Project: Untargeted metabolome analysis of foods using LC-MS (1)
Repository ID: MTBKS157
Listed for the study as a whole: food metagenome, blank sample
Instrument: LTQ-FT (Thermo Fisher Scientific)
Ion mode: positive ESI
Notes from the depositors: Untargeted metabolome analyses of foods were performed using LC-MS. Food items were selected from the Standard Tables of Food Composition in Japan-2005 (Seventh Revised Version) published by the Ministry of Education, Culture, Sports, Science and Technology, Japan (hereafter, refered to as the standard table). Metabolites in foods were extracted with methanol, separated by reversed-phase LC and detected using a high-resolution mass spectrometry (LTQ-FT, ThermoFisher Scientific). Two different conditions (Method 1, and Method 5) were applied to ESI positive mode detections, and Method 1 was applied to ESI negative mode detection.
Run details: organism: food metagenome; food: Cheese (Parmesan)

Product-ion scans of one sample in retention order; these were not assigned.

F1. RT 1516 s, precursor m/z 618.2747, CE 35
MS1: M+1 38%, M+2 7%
    peak(372.2471, 8.41)
    peak(453.1110, 25.42)
    peak(456.2632, 4.79)
    peak(489.3726, 5.89)
    peak(537.3732, 4.55)
    peak(540.1630, 4.51)
    peak(588.6380, 17.15)
    peak(600.4827, 100.00)
    peak(601.9188, 3.53)

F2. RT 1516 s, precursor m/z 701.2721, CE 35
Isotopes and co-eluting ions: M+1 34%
    peak(248.9980, 20.94)
    peak(283.0419, 10.91)
    peak(423.3962, 6.39)
    peak(475.1789, 100.00)
    peak(478.8942, 5.76)
    peak(536.2198, 46.26)
    peak(549.6754, 12.56)
    peak(559.1968, 39.28)
    peak(673.3161, 20.34)

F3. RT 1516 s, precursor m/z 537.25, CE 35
    peak(293.0430, 3.61)
    peak(311.2142, 100.00)
    peak(491.1784, 3.62)
    peak(519.5377, 6.37)

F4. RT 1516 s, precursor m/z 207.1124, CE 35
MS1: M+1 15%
    peak(89.0393, 30.40)
    peak(106.9757, 15.50)
    peak(133.0432, 57.57)
    peak(145.0278, 33.98)
    peak(147.0626, 21.12)
    peak(150.8482, 94.24)
    peak(178.7853, 100.00)
    peak(189.0382, 42.77)

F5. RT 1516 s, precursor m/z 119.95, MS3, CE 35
    peak(91.3923, 3.45)
    peak(92.9655, 100.00)
    peak(102.9095, 28.54)

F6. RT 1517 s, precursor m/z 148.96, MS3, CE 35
    peak(131.0249, 100.00)

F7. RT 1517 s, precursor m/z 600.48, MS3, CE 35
    peak(211.0808, 8.72)
    peak(292.2244, 13.12)
    peak(385.5154, 27.73)
    peak(458.4631, 39.36)
    peak(470.1344, 10.35)
    peak(487.3022, 24.02)
    peak(502.4756, 51.12)
    peak(528.6260, 100.00)
    peak(548.3385, 61.62)
    peak(565.5520, 19.91)
    peak(582.4510, 69.48)
    peak(583.8081, 46.63)

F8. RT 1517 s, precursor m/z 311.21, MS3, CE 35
    peak(275.4020, 30.42)
    peak(293.0732, 100.00)

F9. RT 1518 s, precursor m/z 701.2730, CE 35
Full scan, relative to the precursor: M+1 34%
    peak(248.9683, 12.96)
    peak(475.2000, 100.00)
    peak(481.5687, 13.89)
    peak(683.2397, 28.27)

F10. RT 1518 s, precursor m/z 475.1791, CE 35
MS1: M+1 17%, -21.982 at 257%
    peak(249.0389, 100.00)

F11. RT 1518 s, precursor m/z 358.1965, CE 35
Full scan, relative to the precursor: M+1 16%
    peak(132.0273, 5.85)
    peak(227.1268, 100.00)

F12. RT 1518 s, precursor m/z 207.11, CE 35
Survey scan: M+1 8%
    peak(133.0564, 72.12)
    peak(139.9571, 21.45)
    peak(150.9196, 100.00)
    peak(161.1271, 30.44)
    peak(185.8065, 27.61)

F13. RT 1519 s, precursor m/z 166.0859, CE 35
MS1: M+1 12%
    peak(119.9384, 12.19)
    peak(120.9770, 100.00)
    peak(149.9588, 10.36)

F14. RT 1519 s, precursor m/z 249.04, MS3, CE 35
    peak(151.8695, 100.00)
    peak(201.1595, 5.87)
    peak(231.1135, 62.79)

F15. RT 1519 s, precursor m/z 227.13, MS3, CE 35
    peak(116.0925, 20.00)
    peak(181.0435, 13.81)
    peak(209.0994, 100.00)

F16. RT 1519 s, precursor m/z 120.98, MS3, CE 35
    peak(94.0727, 36.57)
    peak(103.9899, 100.00)

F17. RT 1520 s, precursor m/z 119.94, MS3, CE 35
    peak(56.9796, 64.06)
    peak(92.8286, 100.00)
    peak(102.6051, 42.58)

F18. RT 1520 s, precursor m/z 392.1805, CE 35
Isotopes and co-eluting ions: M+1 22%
    peak(120.0014, 11.25)
    peak(166.1057, 40.89)
    peak(167.1097, 53.71)
    peak(227.1361, 87.11)
    peak(228.0781, 100.00)

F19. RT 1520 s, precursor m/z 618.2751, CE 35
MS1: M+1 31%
    peak(356.0120, 11.18)
    peak(359.4171, 6.38)
    peak(410.7644, 10.67)
    peak(435.0210, 6.51)
    peak(454.3016, 12.98)
    peak(486.3105, 6.50)
    peak(487.5345, 7.91)
    peak(584.2855, 8.22)
    peak(600.8713, 35.57)
    peak(601.5959, 100.00)
    peak(602.6043, 25.68)

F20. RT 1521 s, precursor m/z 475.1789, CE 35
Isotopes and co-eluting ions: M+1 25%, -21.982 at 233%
    peak(249.0798, 100.00)

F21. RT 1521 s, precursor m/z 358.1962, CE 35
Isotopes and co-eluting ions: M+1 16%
    peak(132.0103, 4.52)
    peak(227.0655, 100.00)

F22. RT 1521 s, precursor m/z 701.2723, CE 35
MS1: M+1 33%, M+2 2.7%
    peak(245.1333, 25.68)
    peak(475.3620, 93.90)
    peak(476.2350, 100.00)
    peak(536.4653, 10.80)
    peak(537.4643, 51.07)
    peak(538.0941, 14.97)
    peak(569.6863, 34.33)
    peak(570.8036, 12.62)
    peak(583.8875, 18.10)
    peak(604.4482, 69.14)
    peak(613.8951, 36.35)
    peak(619.1019, 19.31)
    peak(666.6586, 19.31)
    peak(667.5073, 13.50)

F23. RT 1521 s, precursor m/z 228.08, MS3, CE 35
    peak(116.1030, 8.19)
    peak(117.0202, 10.57)
    peak(182.0622, 14.88)
    peak(210.0264, 100.00)

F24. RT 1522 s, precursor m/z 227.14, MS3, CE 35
    peak(115.9132, 29.20)
    peak(181.0536, 14.50)
    peak(209.0867, 100.00)

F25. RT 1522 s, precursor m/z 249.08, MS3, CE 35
    peak(152.0381, 100.00)
    peak(221.3257, 3.98)
    peak(231.1331, 79.59)

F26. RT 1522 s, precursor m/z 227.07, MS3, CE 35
    peak(116.0210, 23.95)
    peak(180.9915, 12.89)
    peak(209.1122, 100.00)

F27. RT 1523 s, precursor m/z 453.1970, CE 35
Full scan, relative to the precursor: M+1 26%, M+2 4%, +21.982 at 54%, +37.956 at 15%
    peak(181.0824, 3.76)
    peak(209.1349, 4.72)
    peak(227.1250, 100.00)

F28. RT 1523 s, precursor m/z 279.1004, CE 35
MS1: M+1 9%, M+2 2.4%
    peak(103.8500, 4.00)
    peak(133.0088, 14.76)
    peak(149.9515, 100.00)
    peak(261.2040, 6.26)
    peak(262.1687, 7.51)

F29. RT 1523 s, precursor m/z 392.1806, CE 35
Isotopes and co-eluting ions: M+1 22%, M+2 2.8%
    peak(120.0927, 9.06)
    peak(121.0279, 11.61)
    peak(165.9745, 58.01)
    peak(167.0592, 43.53)
    peak(209.1953, 4.14)
    peak(210.1015, 3.55)
    peak(227.1042, 93.99)
    peak(228.0828, 100.00)

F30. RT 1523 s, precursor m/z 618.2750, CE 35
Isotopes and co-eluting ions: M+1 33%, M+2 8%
    peak(341.2204, 18.88)
    peak(375.3602, 22.80)
    peak(393.1665, 37.55)
    peak(416.2231, 12.61)
    peak(455.8429, 12.02)
    peak(488.3537, 9.86)
    peak(504.5588, 8.42)
    peak(536.3910, 100.00)
    peak(557.8507, 14.69)
    peak(601.2924, 31.71)
    peak(602.4484, 27.39)
